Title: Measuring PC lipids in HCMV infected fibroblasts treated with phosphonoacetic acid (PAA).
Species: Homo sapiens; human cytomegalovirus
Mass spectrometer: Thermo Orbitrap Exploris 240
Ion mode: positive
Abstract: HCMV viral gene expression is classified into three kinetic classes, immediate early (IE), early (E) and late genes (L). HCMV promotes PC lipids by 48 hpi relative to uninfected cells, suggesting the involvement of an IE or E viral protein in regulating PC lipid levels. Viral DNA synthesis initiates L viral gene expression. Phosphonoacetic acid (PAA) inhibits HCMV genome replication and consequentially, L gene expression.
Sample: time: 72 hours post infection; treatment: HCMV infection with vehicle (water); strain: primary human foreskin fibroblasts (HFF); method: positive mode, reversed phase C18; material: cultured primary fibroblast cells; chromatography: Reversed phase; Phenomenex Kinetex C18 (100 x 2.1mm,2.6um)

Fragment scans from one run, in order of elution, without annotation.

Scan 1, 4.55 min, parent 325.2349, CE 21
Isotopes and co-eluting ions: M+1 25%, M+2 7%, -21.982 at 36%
58.014;229  88.925;226  92.873;208  104.856;219  196.211;235  203.085;999  204.200;243  279.078;209

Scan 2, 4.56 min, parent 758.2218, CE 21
149.045;66  203.085;123  221.085;59  225.043;58  239.094;61  281.051;94  299.062;205  341.019;61  355.070;120  359.030;131  415.037;137  429.088;119  503.107;91  758.221;999

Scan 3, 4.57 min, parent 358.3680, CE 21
94.018;16  101.960;17  113.071;18  160.206;15  316.015;15  351.429;15  358.368;999

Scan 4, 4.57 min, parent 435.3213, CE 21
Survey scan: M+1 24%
51.042;882  85.049;853  127.039;999  127.939;918  201.200;934  247.986;859  276.052;762

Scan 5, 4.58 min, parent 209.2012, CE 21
47.922;8  82.032;8  83.994;7  104.096;8  135.117;12  149.023;26  209.201;999

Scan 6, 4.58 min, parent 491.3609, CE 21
72.074;60  79.090;48  102.128;383  119.989;46  184.073;999  203.085;235  223.096;56  268.114;46  378.144;53  409.814;50  491.361;478

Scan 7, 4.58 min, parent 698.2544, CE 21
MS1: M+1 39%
82.050;172  144.963;199  179.141;178  221.085;508  281.051;175  295.103;557  304.880;188  369.120;358  480.023;180  501.748;180  619.626;206  628.201;201  673.821;212  698.253;999

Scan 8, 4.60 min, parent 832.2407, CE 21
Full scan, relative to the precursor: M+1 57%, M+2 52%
149.045;77  151.827;57  221.085;134  270.763;52  281.050;59  299.062;154  344.977;52  355.070;469  359.028;105  415.033;61  415.761;48  607.096;59  665.104;55  832.239;999

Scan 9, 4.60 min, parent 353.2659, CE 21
80.948;191  82.115;91  109.949;91  158.964;97  270.975;88  353.264;999

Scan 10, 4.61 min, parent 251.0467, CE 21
98.984;29  123.967;22  223.076;27  251.047;999

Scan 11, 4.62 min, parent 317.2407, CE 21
51.962;216  54.897;268  102.128;999  137.012;229  215.784;273  267.037;255  293.923;237  299.161;267  317.245;251

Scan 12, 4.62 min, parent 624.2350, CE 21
97.109;302  122.905;331  135.045;327  179.115;302  198.202;368  221.085;473  295.103;396  304.116;281  320.250;295  461.199;309  624.235;999

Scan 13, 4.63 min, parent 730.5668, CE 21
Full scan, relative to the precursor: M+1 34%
88.943;579  173.154;999  389.684;659  536.536;742  575.886;667  674.427;739

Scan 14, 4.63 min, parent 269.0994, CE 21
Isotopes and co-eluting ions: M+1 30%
89.109;16  114.018;16  139.002;28  157.013;19  250.106;17  269.099;999

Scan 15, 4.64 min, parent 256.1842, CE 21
88.076;65  194.010;90  256.184;999

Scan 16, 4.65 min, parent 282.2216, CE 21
52.989;38  59.944;36  61.930;39  78.030;37  85.994;35  136.153;37  193.118;37  266.871;37  282.222;999

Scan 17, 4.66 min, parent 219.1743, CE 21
138.091;21  219.174;999

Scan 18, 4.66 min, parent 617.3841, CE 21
105.070;670  126.928;243  182.107;251  242.056;257  315.110;306  401.703;265  617.384;999

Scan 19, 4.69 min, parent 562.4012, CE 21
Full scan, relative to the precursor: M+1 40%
76.915;69  83.923;89  88.112;999  202.090;132  333.223;73  334.318;77  562.402;242

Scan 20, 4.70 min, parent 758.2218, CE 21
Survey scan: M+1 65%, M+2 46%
149.045;97  221.084;97  225.043;52  239.095;73  281.052;172  299.062;299  341.018;92  344.977;53  355.069;205  359.028;206  415.036;137  429.089;171  503.108;118  758.222;999

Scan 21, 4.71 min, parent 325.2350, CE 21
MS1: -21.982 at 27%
51.997;26  290.196;28  325.235;999

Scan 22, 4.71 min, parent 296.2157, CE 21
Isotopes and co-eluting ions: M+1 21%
125.107;266  125.831;21  207.186;455  281.052;28  296.216;999

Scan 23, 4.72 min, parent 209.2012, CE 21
50.011;7  74.974;7  83.113;7  91.864;8  108.027;8  149.023;31  161.110;7  172.804;7  209.201;999

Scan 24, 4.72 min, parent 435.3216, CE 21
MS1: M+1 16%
61.973;871  66.030;901  104.054;951  173.886;790  175.878;845  192.983;840  370.746;999  406.655;836

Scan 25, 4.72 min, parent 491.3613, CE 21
63.933;57  70.890;54  102.128;565  123.108;67  175.113;60  184.073;999  188.172;66  196.963;53  203.085;408  236.213;58  491.360;725

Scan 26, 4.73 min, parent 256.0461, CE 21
88.076;361  194.009;508  256.046;999

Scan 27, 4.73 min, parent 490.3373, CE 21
88.112;999  100.112;877  120.996;347  143.073;391  184.074;465  258.195;450  271.949;355  413.040;346  451.116;332

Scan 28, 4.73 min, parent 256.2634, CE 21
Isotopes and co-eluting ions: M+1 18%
194.009;9  256.263;999

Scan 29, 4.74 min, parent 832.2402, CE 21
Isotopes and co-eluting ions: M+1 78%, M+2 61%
142.931;70  202.090;87  221.084;116  225.043;56  239.096;92  281.051;93  285.010;65  299.063;168  341.018;79  355.070;672  359.030;111  415.035;91  429.089;73  832.237;999

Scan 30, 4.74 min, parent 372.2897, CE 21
62.060;286  73.047;109  78.086;53  95.024;57  102.981;62  163.038;62  229.835;62  285.010;64  286.010;139  309.778;52  356.070;423  357.068;124  372.289;999
